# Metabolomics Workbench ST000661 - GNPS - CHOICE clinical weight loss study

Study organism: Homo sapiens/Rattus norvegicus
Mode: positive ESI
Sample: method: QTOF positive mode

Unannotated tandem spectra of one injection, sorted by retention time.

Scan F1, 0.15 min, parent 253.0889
59.0640|42
88.9384|2
114.9527|3
116.9684|72
134.9787|6
152.9892|3
195.0358|100
253.0894|10

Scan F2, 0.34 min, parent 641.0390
308.9374|8
338.0524|6
354.6890|13
411.0329|72
429.0479|21
444.0649|2
473.7060|5
499.0567|2
520.7248|3
533.7615|3
550.0583|3
553.0635|26
587.0555|86
587.0991|5
605.0609|100
607.0548|11
623.4662|8
641.0398|44

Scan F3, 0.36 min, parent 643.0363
169.9875|38
198.0990|41
285.0459|11
337.0513|18
340.0445|18
342.0387|12
393.0777|13
395.0630|13
413.0173|20
422.0462|27
444.0643|27
445.0702|21
446.0633|62
447.0499|48
449.0400|21
475.5606|7
484.8665|14
497.0576|22
499.0472|7
499.0677|15
501.0544|25
552.0546|57
552.0687|15
552.0932|15
553.5564|34
554.0538|69
555.0530|54
582.5595|8
606.5639|32
607.0605|100
608.0657|64
608.5614|24
609.0532|24
609.9882|16
612.8379|32
625.2444|16

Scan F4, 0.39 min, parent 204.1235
80.9495|61
85.0303|100
104.9948|12
120.9666|32
120.9798|5
121.9697|53
144.1003|8
145.0510|36
162.9576|3
204.1210|86

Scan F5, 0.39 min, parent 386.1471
112.8946|5
120.9683|14
122.9676|16
136.9402|28
138.9396|100
139.9421|49
140.0742|6
164.0272|6
171.1172|6
179.9953|9
185.9628|7
189.9748|9
192.0403|2
202.9682|16
203.9734|16
204.9678|19
205.9705|31
220.9337|7
220.9449|33
221.9462|53
253.9415|16
284.9739|26
285.9762|43
287.9770|26
301.9496|3
302.9452|38
303.9486|88
303.9924|3
304.0109|6
304.1056|17
304.1320|9

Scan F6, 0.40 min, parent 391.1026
112.8966|89
136.9405|21
210.8727|4
218.9451|2
234.9185|2
292.8771|100
308.8498|3

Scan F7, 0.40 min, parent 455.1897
96.9308|21
112.8986|58
114.8945|71
116.8922|50
136.9385|45
136.9519|18
138.9412|14
150.9789|29
166.9496|19
176.8769|20
180.9789|20
192.0413|17
192.9701|40
193.0038|54
208.0134|13
209.0147|74
218.9443|26
222.9889|36
274.8243|35
274.9661|15
275.0053|30
275.0454|30
281.0092|20
291.0177|15
291.0675|35
296.8721|47
300.9492|31
355.0778|100
357.0047|31
357.0477|22
357.0895|40
372.9854|17
373.0262|17
373.0835|58
394.9383|18
395.2313|24

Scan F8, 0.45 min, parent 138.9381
94.9323|30
138.9400|100

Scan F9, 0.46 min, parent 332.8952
136.9405|100
234.9177|52
332.8948|13

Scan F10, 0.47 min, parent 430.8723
136.9404|90
234.9178|100
332.8954|69
430.8720|8

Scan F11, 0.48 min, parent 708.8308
136.9400|23
176.8748|10
218.9413|16
234.9162|51
251.0332|3
316.9186|47
332.8955|53
332.9180|4
340.8851|4
414.8970|40
428.9479|6
430.8662|14
444.9095|3
476.9981|3
512.7818|5
512.8760|65
528.8427|6
528.8644|6
544.9026|3
608.9015|7
610.7547|8
610.8510|100
626.8095|3
626.8925|10
648.7405|9
708.8306|48

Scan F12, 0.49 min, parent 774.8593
136.9379|9
178.8709|3
218.9425|14
234.9177|21
281.0100|5
300.9474|20
316.9220|64
318.9205|3
332.8922|20
382.9460|4
396.9070|5
398.9265|18
414.8950|17
415.0291|3
466.9099|3
480.9205|26
496.8200|9
496.8980|58
496.9233|3
498.8800|4
512.8714|11
518.8528|4
578.9064|28
578.9327|6
578.9586|5
594.7933|5
594.8152|4
594.8769|75
610.8610|16
676.8033|3
676.8743|29
676.9177|20
676.9924|4
714.8807|3
714.9034|7
774.8659|100

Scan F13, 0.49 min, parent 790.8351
136.9386|9
136.9516|4
176.8748|9
218.9460|30
234.9194|36
316.9182|55
332.8167|7
332.8964|58
340.8825|4
394.9100|5
398.9161|6
414.9004|34
414.9271|8
494.9588|5
496.8200|7
496.8944|27
496.9157|18
497.0684|4
512.8714|55
512.9080|4
528.8581|9
528.9149|4
594.8728|69
595.0544|8
605.5610|4
610.8541|58
610.9263|6
692.7687|26
692.8420|14
692.8733|12
692.9074|6
692.9761|4
702.9318|6
730.8397|11
746.9381|13
790.8363|100

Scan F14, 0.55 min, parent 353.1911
78.9496|6
84.0815|13
121.9857|24
122.9395|16
165.9849|23
205.0251|15
232.9845|16
237.0548|11
247.0353|60
254.2046|34
263.0348|56
270.9494|92
275.1289|18
290.2258|55
291.0258|94
293.0044|36
293.2077|12
318.2154|32
335.2214|100
336.2351|26

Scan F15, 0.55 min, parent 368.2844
121.1032|5
131.0908|13
133.1004|10
145.0990|7
147.0810|5
147.1141|20
159.1120|7
164.9604|16
171.1116|19
179.1437|6
187.1177|8
187.1515|6
199.1495|8
261.1492|7
263.9874|7
264.9904|17
275.1668|36
278.0056|75
285.2290|10
287.2098|28
287.2417|11
288.1932|10
297.2199|19
305.2177|10
307.9833|18
309.1529|5
315.1960|11
315.2339|100
321.9976|34
324.0044|12
324.0229|5
333.2095|12
333.2427|100
351.2209|8
351.2522|69
368.2803|65

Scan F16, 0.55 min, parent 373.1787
119.0519|18
136.9481|3
159.1160|2
171.1144|2
217.0145|2
225.0537|1
237.1134|2
332.0424|7
332.0617|4
355.1622|6
355.2674|7
356.0354|4
373.1794|100

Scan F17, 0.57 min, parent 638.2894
104.1084|4
376.2550|13
377.2566|2
377.2717|1
377.2867|2
398.2442|1
414.2150|8
414.2303|4
443.9126|8
522.3525|3
522.3622|7
523.3783|7
578.1530|6
579.2083|37
579.2342|3
638.2870|100

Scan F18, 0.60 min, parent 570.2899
116.9685|12
134.9791|2
195.0368|100
570.2896|67

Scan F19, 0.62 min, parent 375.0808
269.1899|14
292.9966|21
314.9866|100
315.1978|29

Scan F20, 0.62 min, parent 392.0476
181.0674|6
226.0868|5
270.0469|5
280.1172|3
288.0565|15
331.0496|25
332.0509|31
376.2602|100
376.2914|3

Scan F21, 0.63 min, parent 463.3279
88.0776|9
147.0672|2
195.0381|5
269.1390|2
302.1910|2
341.0296|5
376.2607|74
384.9699|5
403.1311|4
444.9997|7
446.1371|6
463.3304|100

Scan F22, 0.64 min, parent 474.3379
59.0640|37
59.0748|5
60.0696|3
60.0849|5
88.0777|2
119.0863|11
135.0905|5
251.1799|3
281.1428|4
297.1914|8
313.1990|2
331.1365|3
376.2614|37
377.0963|2
414.2063|100
415.2119|15
432.2170|5
433.1413|3
472.7785|3

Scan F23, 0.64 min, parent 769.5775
376.2610|100
377.2646|97
393.2875|61
394.2913|62
752.5177|20

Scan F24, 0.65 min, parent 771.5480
376.0732|3
376.2610|57
377.2644|100
378.2686|62
379.2680|24
393.2878|20
394.2905|37
395.1215|2
395.2934|34
396.2947|17
414.2266|2
453.1687|2
711.3299|3
754.5226|14
771.5483|36

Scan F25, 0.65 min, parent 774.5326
398.2429|93
399.2460|100

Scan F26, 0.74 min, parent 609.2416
116.9684|9
195.0370|100
415.2137|17
549.1947|2
592.2372|2
609.2411|38

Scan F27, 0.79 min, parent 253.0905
59.0643|41
88.9375|2
114.9534|3
116.9686|75
134.9790|6
152.9894|3
195.0364|100
253.0908|10

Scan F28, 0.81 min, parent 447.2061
59.0648|1
116.9699|1
143.0896|1
147.1169|1
165.0311|11
175.0147|1
195.0356|6
241.0586|3
253.0900|3
253.1565|1
281.0204|2
297.1278|8
308.9685|1
325.0043|2
331.1358|3
335.0452|1
338.9628|1
343.0199|1
353.1889|16
353.2109|1
368.9975|2
371.0594|1
386.9582|1
386.9795|1
386.9910|1
387.0109|1
387.1913|4
391.1045|3
391.1470|8
405.9343|1
405.9562|1
411.2855|1
429.0172|7
447.2073|100

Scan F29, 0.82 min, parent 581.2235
116.9683|11
134.9795|3
152.9929|2
195.0362|100
581.2263|62

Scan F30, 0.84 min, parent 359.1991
85.0309|1
112.9219|1
142.0734|1
160.0615|2
214.9539|1
216.9564|2
229.0529|1
247.1063|2
253.1967|3
255.1141|2
256.9644|10
257.9651|10
269.0140|3
299.0055|2
299.1921|1
299.2059|2
300.1359|1
313.0060|2
317.1721|1
341.1778|19
341.2127|4
341.2482|7
342.1017|2
359.1980|100
